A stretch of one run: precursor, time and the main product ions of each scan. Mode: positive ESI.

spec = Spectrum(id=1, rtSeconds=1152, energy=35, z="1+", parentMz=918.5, MZ=[413.9,415.0,433.0,901.1,902.0], rel=[20,42,31,999,133])

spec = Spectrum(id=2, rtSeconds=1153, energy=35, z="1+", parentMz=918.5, MZ=[413.9,431.9,900.1,901.0], rel=[59,42,999,178])

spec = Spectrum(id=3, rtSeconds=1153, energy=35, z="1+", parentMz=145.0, MZ=[143.0], rel=[999])

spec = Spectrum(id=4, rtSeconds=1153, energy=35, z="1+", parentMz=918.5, MZ=[413.9,415.0,431.9,433.0,901.1,902.0], rel=[25,43,24,30,999,113])

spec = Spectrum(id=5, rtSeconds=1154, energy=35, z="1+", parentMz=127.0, MZ=[126.5], rel=[999])

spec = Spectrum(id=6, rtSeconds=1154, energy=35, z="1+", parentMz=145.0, MZ=[144.5], rel=[999])

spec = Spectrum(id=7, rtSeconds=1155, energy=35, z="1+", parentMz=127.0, MZ=[126.5], rel=[999])

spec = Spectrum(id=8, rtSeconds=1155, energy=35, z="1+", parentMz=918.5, MZ=[414.0,431.9,594.0,900.1,901.0], rel=[63,48,20,999,152])

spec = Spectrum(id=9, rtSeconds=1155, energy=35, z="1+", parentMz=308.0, MZ=[256.8,271.8,273.3,287.2,289.7,298.9], rel=[43,35,51,279,999,178])

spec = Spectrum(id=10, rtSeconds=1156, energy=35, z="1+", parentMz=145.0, MZ=[144.6], rel=[999])

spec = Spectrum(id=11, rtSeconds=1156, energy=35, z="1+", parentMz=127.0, MZ=[124.9], rel=[999])

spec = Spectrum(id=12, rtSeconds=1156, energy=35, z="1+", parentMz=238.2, MZ=[209.9,217.9], rel=[517,999])

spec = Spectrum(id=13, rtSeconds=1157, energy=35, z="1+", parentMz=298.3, MZ=[297.9], rel=[999])

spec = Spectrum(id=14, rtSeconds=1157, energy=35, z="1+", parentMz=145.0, MZ=[144.7], rel=[999])

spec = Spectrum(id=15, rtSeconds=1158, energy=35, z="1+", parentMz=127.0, MZ=[117.9], rel=[999])

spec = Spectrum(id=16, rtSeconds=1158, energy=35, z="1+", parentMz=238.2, MZ=[237.7], rel=[999])

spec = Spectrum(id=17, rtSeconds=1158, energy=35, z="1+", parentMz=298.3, MZ=[297.9], rel=[999])

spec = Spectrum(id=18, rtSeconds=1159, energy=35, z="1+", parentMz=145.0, MZ=[144.7], rel=[999])

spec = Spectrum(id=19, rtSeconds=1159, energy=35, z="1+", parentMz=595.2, MZ=[286.6,432.4,448.6,594.8], rel=[999,42,279,38])

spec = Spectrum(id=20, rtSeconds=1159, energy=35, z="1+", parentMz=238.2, MZ=[219.8], rel=[999])

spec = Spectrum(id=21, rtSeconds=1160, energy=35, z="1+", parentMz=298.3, MZ=[297.9], rel=[999])

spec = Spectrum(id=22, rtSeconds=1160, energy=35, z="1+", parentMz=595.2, MZ=[286.6,432.5,448.5,594.8], rel=[999,41,275,24])

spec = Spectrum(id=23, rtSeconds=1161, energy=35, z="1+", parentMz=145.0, MZ=[131.0], rel=[999])

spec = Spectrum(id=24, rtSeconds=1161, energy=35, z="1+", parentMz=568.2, MZ=[208.7,324.7,341.8,342.5,532.5,549.7], rel=[102,43,161,999,87,398])

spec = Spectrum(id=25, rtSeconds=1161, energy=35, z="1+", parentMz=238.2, MZ=[237.7], rel=[999])

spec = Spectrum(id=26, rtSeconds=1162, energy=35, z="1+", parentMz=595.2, MZ=[286.7,432.6,448.5], rel=[999,35,266])

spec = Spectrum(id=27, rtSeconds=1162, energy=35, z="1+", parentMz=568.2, MZ=[208.7,324.5,342.4,532.5,549.8], rel=[87,44,999,62,345])

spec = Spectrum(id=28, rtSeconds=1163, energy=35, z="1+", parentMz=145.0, MZ=[144.5], rel=[999])

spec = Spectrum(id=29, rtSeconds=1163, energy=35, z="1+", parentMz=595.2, MZ=[286.7,287.6,433.4,448.7,449.6], rel=[821,999,54,152,265])

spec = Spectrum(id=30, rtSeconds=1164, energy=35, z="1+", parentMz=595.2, MZ=[286.7,432.5,448.5], rel=[999,34,253])

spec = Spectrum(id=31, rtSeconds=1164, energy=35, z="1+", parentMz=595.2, MZ=[286.7,287.6,432.6,433.5,448.5,449.6], rel=[740,999,24,45,111,352])

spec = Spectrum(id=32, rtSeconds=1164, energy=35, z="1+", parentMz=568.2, MZ=[208.6,324.7,341.8,342.6,532.5,548.4,549.9], rel=[130,45,180,999,82,58,427])

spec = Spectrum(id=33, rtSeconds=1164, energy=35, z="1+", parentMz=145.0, MZ=[144.5], rel=[999])

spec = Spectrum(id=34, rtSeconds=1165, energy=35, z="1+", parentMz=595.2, MZ=[286.6,432.4,448.6], rel=[999,42,272])

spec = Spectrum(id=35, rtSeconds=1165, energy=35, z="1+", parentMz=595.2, MZ=[286.7,287.7,433.5,448.6,449.7,595.6], rel=[830,999,62,100,336,48])

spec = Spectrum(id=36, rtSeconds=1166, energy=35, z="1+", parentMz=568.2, MZ=[208.6,324.6,342.3,532.5,549.9], rel=[101,38,999,55,367])

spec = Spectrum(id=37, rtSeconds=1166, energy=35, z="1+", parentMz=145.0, MZ=[126.1], rel=[999])

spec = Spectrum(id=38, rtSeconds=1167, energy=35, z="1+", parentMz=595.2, MZ=[286.7,432.5,448.5], rel=[999,40,283])

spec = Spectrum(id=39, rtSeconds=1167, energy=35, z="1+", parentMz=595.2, MZ=[286.7,287.6,432.3,433.5,448.8,449.7], rel=[769,999,25,72,136,314])

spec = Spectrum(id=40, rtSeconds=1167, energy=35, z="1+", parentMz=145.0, MZ=[127.8], rel=[999])

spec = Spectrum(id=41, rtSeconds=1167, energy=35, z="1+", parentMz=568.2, MZ=[208.7,324.7,342.3,532.6,548.7,549.9,567.9], rel=[91,43,999,64,49,359,30])

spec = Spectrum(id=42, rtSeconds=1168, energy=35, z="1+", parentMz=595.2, MZ=[286.6,432.4,448.5], rel=[999,47,272])

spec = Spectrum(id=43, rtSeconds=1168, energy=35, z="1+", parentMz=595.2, MZ=[286.6,287.6,432.6,433.6,448.7,449.6], rel=[876,999,25,53,133,320])

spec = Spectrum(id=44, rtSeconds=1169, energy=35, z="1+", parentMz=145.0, MZ=[84.0], rel=[999])

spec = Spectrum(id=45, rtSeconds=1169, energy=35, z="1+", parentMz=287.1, MZ=[172.0,174.8,210.8,212.1,225.3,226.8,268.6,269.7,284.8], rel=[44,47,59,22,23,204,999,247,108])

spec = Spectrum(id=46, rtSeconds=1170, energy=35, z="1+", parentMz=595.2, MZ=[286.6,432.5,448.5], rel=[999,54,283])

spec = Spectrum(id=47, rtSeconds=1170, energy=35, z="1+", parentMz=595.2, MZ=[286.7,287.7,432.9,433.6,448.7,449.6], rel=[825,999,30,53,136,309])

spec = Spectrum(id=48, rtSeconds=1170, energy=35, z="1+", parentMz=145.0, MZ=[144.6], rel=[999])

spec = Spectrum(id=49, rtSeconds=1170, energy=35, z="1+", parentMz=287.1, MZ=[228.8,241.8,250.8,268.6,269.7,272.1,284.7], rel=[72,34,55,999,171,64,33])

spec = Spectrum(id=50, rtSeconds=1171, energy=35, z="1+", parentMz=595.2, MZ=[286.7,432.4,448.5], rel=[999,41,280])

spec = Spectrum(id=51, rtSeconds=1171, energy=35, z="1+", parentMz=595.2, MZ=[286.7,287.7,432.4,433.5,448.7,449.6], rel=[873,999,21,73,138,300])

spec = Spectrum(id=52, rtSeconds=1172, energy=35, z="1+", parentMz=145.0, MZ=[144.5], rel=[999])

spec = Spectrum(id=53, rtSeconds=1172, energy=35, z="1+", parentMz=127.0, MZ=[116.1,126.7], rel=[1,999])

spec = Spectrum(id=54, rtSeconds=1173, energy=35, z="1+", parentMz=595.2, MZ=[286.7,432.4,448.5], rel=[999,43,267])

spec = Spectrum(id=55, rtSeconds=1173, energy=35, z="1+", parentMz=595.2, MZ=[286.6,287.6,433.4,448.7,449.6], rel=[782,999,52,123,329])

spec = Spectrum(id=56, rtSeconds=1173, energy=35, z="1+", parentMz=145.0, MZ=[144.7], rel=[999])

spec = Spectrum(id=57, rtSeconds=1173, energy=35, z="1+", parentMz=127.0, MZ=[126.6], rel=[999])

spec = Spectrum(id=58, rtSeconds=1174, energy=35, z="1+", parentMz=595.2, MZ=[286.7,432.6,448.5,594.9], rel=[999,42,265,35])

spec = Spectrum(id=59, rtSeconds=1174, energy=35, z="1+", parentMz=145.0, MZ=[144.6], rel=[999])

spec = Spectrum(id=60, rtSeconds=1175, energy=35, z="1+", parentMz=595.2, MZ=[286.7,287.6,432.4,433.4,448.6,449.5,577.9], rel=[892,999,32,64,131,368,50])

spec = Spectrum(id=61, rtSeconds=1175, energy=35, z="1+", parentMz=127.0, MZ=[126.6], rel=[999])

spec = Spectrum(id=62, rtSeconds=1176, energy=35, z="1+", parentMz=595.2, MZ=[286.6,432.6,448.6,577.0,594.9], rel=[999,42,280,38,61])

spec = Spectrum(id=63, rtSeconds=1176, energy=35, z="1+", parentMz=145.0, MZ=[144.6], rel=[999])

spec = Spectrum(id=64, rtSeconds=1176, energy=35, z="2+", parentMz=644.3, MZ=[294.5,324.6,456.3,471.9,553.9,634.0,635.1,643.9,813.8,814.8], rel=[190,44,160,79,125,61,54,266,999,753])

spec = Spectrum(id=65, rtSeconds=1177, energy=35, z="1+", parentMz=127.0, MZ=[126.6], rel=[999])

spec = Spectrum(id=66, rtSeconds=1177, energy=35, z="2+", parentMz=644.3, MZ=[294.7,324.5,411.9,456.2,471.9,553.7,618.4,634.4,813.8,814.9], rel=[116,50,36,155,102,55,35,44,999,260])

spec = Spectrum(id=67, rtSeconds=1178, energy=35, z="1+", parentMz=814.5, MZ=[574.0,604.8,633.8,635.0,754.0,755.1], rel=[163,29,999,55,45,21])

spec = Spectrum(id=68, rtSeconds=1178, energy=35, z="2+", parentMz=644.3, MZ=[294.6,412.0,456.3,471.9,473.0,554.2,635.0,644.6,813.8,814.8], rel=[150,68,205,120,65,102,117,87,991,999])

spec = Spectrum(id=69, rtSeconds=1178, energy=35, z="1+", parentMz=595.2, MZ=[286.7,432.5,448.5,576.1,577.0,594.9], rel=[999,42,277,31,55,109])

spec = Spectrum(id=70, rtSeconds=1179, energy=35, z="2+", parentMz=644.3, MZ=[294.5,324.5,412.1,456.4,471.9,486.3,553.8,635.0,813.7,814.9], rel=[106,58,49,157,109,34,42,29,999,294])

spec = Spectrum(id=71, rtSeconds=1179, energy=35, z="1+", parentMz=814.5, MZ=[574.0,604.8,633.8,635.0,754.0], rel=[168,29,999,37,25])

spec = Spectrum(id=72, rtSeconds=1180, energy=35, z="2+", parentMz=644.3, MZ=[294.5,324.5,411.9,456.3,471.8,473.0,554.2,813.1,813.8,814.9], rel=[134,57,63,227,121,69,103,101,969,999])

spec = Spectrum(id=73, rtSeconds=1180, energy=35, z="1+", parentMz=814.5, MZ=[574.0,575.0,605.8,634.1,634.9,635.9,755.0], rel=[54,167,33,358,999,25,47])

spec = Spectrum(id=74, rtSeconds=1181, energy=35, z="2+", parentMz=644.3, MZ=[294.5,324.7,412.0,456.2,471.9,553.4,554.1,633.8,813.8,814.9], rel=[130,40,37,184,81,45,34,31,999,224])

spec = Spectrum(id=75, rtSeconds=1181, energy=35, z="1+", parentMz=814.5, MZ=[573.9,604.9,633.8,634.9,753.9], rel=[162,30,999,42,26])

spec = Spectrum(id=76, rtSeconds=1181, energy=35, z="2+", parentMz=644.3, MZ=[294.6,324.6,456.3,457.4,471.8,553.8,635.0,643.9,813.8,814.8], rel=[150,64,214,73,100,72,52,70,935,999])

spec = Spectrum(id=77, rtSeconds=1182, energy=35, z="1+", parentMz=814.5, MZ=[574.1,575.0,605.9,633.9,634.9,636.0,755.0], rel=[63,155,32,283,999,31,33])

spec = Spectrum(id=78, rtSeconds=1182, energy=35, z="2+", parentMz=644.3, MZ=[294.6,324.6,412.0,456.3,471.7,472.9,553.7,634.9,813.8,814.9], rel=[136,45,71,184,72,45,84,77,999,325])

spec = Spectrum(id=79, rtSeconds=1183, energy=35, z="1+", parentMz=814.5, MZ=[574.0,604.9,633.9,635.0,754.0], rel=[163,31,999,31,24])

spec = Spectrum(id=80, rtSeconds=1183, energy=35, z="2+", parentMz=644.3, MZ=[294.6,324.5,455.5,456.4,457.4,471.8,472.9,554.2,813.8,814.8], rel=[168,41,37,185,61,91,77,76,909,999])

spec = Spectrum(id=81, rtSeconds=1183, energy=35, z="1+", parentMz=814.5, MZ=[573.9,574.9,605.9,634.0,634.9,635.9,754.9], rel=[33,169,34,282,999,27,28])

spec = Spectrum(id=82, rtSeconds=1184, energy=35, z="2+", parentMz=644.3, MZ=[294.6,455.7,456.4,471.8,553.9,634.0,652.0,813.2,813.9,814.9], rel=[94,66,159,117,63,33,33,38,999,262])

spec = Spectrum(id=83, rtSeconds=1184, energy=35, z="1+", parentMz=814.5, MZ=[573.9,604.8,633.8,635.0,754.0], rel=[167,27,999,30,26])

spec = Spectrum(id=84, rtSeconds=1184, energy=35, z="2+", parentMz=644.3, MZ=[294.6,324.4,456.3,457.5,471.9,473.0,553.7,634.8,813.8,814.9], rel=[148,67,183,47,120,65,69,78,964,999])

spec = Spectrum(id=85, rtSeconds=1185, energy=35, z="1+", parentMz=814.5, MZ=[574.1,574.9,605.9,634.1,634.9,635.9,754.9], rel=[64,157,34,348,999,25,45])

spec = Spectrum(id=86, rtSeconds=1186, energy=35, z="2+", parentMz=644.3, MZ=[294.6,324.5,411.9,455.9,456.5,471.9,553.5,633.8,813.7,814.9], rel=[108,42,31,54,128,56,81,36,999,203])

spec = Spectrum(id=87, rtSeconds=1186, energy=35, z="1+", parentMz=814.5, MZ=[574.0,604.9,633.9,635.0,754.0], rel=[171,33,999,27,32])

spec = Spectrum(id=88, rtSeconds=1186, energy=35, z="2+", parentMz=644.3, MZ=[294.5,324.5,455.8,456.5,471.9,472.9,553.9,813.2,813.8,814.8], rel=[115,54,71,142,105,70,62,69,695,999])

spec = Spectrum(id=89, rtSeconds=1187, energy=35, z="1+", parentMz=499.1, MZ=[162.6,318.7,336.7,438.2,480.3,480.9,481.8], rel=[963,999,87,38,31,21,25])

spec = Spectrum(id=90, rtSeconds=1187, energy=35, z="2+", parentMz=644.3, MZ=[294.6,324.5,456.3,471.9,486.5,553.2,626.1,634.6,813.7,814.9], rel=[114,43,212,86,30,47,32,33,999,256])

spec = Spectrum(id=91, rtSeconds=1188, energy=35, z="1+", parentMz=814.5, MZ=[574.0,604.9,633.9,635.0,754.0], rel=[149,28,999,36,48])

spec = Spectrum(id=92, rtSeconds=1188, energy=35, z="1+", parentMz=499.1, MZ=[162.7,318.7], rel=[999,947])

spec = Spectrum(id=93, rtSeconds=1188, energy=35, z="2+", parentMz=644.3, MZ=[294.5,324.7,412.0,456.2,471.9,473.0,554.1,644.1,813.8,814.8], rel=[122,63,68,217,116,47,87,174,909,999])

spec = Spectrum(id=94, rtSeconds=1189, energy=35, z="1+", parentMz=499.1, MZ=[162.6,318.9], rel=[898,999])

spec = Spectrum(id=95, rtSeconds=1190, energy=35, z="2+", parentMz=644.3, MZ=[294.6,411.9,455.9,456.6,471.8,553.3,634.9,813.1,813.9,814.9], rel=[165,55,122,140,102,65,67,124,999,651])

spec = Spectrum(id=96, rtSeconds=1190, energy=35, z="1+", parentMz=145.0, MZ=[144.5], rel=[999])

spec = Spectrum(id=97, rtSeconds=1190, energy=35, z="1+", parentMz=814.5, MZ=[573.9,605.0,633.9,635.1,754.0,755.1,795.9], rel=[160,28,999,42,121,30,23])

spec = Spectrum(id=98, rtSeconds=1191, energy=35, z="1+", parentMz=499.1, MZ=[162.6,232.8,318.7,319.8,336.7,480.8,481.8], rel=[820,51,999,107,45,63,26])

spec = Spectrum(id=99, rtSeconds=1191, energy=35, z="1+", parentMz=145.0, MZ=[144.6], rel=[999])

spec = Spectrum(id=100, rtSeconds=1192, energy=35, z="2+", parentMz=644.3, MZ=[294.6,324.5,411.9,456.2,471.8,553.0,553.7,811.8,812.9,813.8], rel=[130,41,38,188,59,31,55,71,164,999])

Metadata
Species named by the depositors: Solanum lycopersicum
MS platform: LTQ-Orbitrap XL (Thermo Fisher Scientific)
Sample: organism: Solanum lycopersicum; cultivar: Micro-Tom; ecotype: Micro-Tom; tissue: fruit; dev stage: stage 3 fruit
Data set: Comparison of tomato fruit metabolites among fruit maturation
